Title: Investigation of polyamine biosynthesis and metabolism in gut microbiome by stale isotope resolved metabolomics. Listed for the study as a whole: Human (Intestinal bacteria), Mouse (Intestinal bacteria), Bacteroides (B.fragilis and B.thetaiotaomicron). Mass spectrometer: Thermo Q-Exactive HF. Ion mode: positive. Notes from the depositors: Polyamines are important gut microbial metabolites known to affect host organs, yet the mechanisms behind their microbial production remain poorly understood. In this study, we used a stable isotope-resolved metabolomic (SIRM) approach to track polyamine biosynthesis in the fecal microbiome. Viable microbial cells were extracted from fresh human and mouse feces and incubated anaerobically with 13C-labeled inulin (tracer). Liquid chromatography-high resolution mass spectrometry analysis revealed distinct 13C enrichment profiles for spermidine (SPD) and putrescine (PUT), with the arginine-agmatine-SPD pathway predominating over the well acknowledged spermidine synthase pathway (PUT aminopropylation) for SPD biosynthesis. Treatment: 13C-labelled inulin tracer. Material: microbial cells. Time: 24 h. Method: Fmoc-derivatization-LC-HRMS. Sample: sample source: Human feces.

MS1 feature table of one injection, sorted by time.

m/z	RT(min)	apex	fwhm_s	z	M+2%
85.0653	21.40	7.1e5	2	-	-
93.0703	21.40	6.8e5	2	-	-
97.1016	21.40	6.6e5	2	-	-
298.0811	21.40	6.4e5	2	-	-
143.1429	21.40	6.1e5	2	-	-
205.0857	21.40	6.0e5	2	-	-
176.9717	21.40	5.9e5	3	-	-
214.0894	21.40	5.7e5	2	-	-
224.0628	21.40	5.6e5	2	-	-
300.0603	21.40	5.3e5	2	-	-
121.1012	21.45	7.2e5	2	-	-
140.9509	21.45	6.0e5	1	-	-
89.0601	21.46	1.6e6	1	-	-
99.5126	21.46	8.8e5	1	-	-
299.0614	21.47	3.1e6	2	-	-
81.0704	21.47	1.7e6	2	-	-
101.0964	21.47	1.4e6	2	-	-
114.0915	21.47	1.3e6	4	-	-
176.9717	21.47	6.6e5	2	-	-
176.0132	21.47	6.4e5	2	-	-
106.9922	21.51	1.2e6	1	-	-
107.0856	21.52	6.8e5	1	-	-
121.1012	21.53	1.3e6	3	-	-
129.1273	21.54	8.0e5	3	-	-
143.1429	21.54	6.9e5	3	-	-
101.0964	21.55	1.8e6	6	-	-
87.0809	21.55	9.4e5	4	-	-
298.0810	21.55	9.3e5	8	-	-
176.9717	21.55	7.5e5	3	1	-
225.0600	21.55	6.1e5	8	-	-
91.0394	21.56	2.5e6	7	-	-
136.0214	21.56	1.3e6	6	1	-
105.0531	21.56	7.1e5	7	-	-
109.1013	21.56	5.5e5	8	-	-
281.0501	21.58	3.0e6	5	-	-
143.9587	21.58	9.9e5	9	-	-
99.5125	21.59	1.4e6	5	-	-
131.1622	21.59	6.5e5	8	-	-
117.9595	21.59	5.4e5	8	-	-
106.9922	21.59	1.2e6	7	-	-
140.9510	21.59	7.7e5	6	-	-
130.9663	21.61	1.0e6	8	-	-
100.5102	21.61	5.5e5	8	-	-
282.0496	21.61	5.3e5	5	-	-
153.1272	21.63	2.7e6	8	1	-
371.1006	21.63	2.5e6	8	1	15
81.0704	21.63	2.5e6	4	1	-
79.0548	21.63	2.4e6	8	1	-
116.0527	21.63	2.4e6	8	1	-
135.1167	21.63	2.3e6	8	1	-
171.1489	21.63	1.8e6	8	-	-
279.1587	21.63	1.8e6	1	1	-
114.0915	21.63	1.7e6	7	1	-
121.1012	21.63	1.7e6	5	1	-
115.1118	21.63	1.3e6	8	1	-
139.1115	21.63	1.1e6	8	1	-
83.0860	21.63	1.1e6	8	1	-
129.1273	21.63	1.1e6	5	1	-
85.0653	21.63	1.1e6	8	1	-
137.1323	21.63	1.0e6	8	-	-
97.1015	21.63	9.1e5	8	-	-
205.0857	21.63	8.9e5	8	-	-
224.0627	21.63	8.7e5	8	1	-
143.1429	21.63	8.6e5	5	1	-
93.0702	21.63	8.6e5	8	1	-
214.0893	21.63	8.4e5	8	-	-
111.1170	21.63	7.8e5	7	1	-
127.1117	21.63	7.3e5	8	-	-
95.0859	21.63	6.7e5	8	-	-
299.0786	21.63	6.6e5	8	-	-
87.0445	21.63	6.0e5	8	-	-
391.2836	21.63	5.6e5	8	1	-
113.0962	21.63	5.3e5	8	-	-
225.0425	21.63	5.3e5	8	-	-
80.0500	21.63	5.2e5	8	-	-
159.0649	21.63	5.2e5	8	-	-
129.1273	21.71	1.4e6	2	-	-
141.9583	21.71	2.7e6	5	-	-
97.1015	21.71	1.2e6	3	-	-
81.0453	21.71	7.9e5	1	-	-
101.0964	21.72	2.4e6	10	-	-
115.1119	21.72	1.9e6	17	-	-
136.0213	21.72	1.6e6	5	-	-
83.0860	21.72	1.5e6	15	-	-
85.0653	21.72	1.5e6	7	-	-
298.0812	21.72	1.3e6	9	-	-
143.1429	21.72	1.1e6	5	-	-
105.0531	21.72	1.0e6	22	-	-
391.2837	21.72	9.6e5	9	-	-
159.0650	21.72	7.7e5	33	1	-
271.2627	21.72	7.2e5	33	-	-
91.0546	21.72	6.8e5	5	-	-
92.0625	21.72	1.0e6	3	-	-
123.0790	21.72	5.5e5	2	-	-
106.0780	21.72	5.3e5	3	-	-
301.0580	21.76	7.5e5	6	-	-
176.9717	21.78	8.7e5	8	-	-
99.0556	21.78	6.2e5	3	-	-
85.0765	21.78	6.0e5	2	-	-
83.0609	21.78	5.5e5	2	-	-
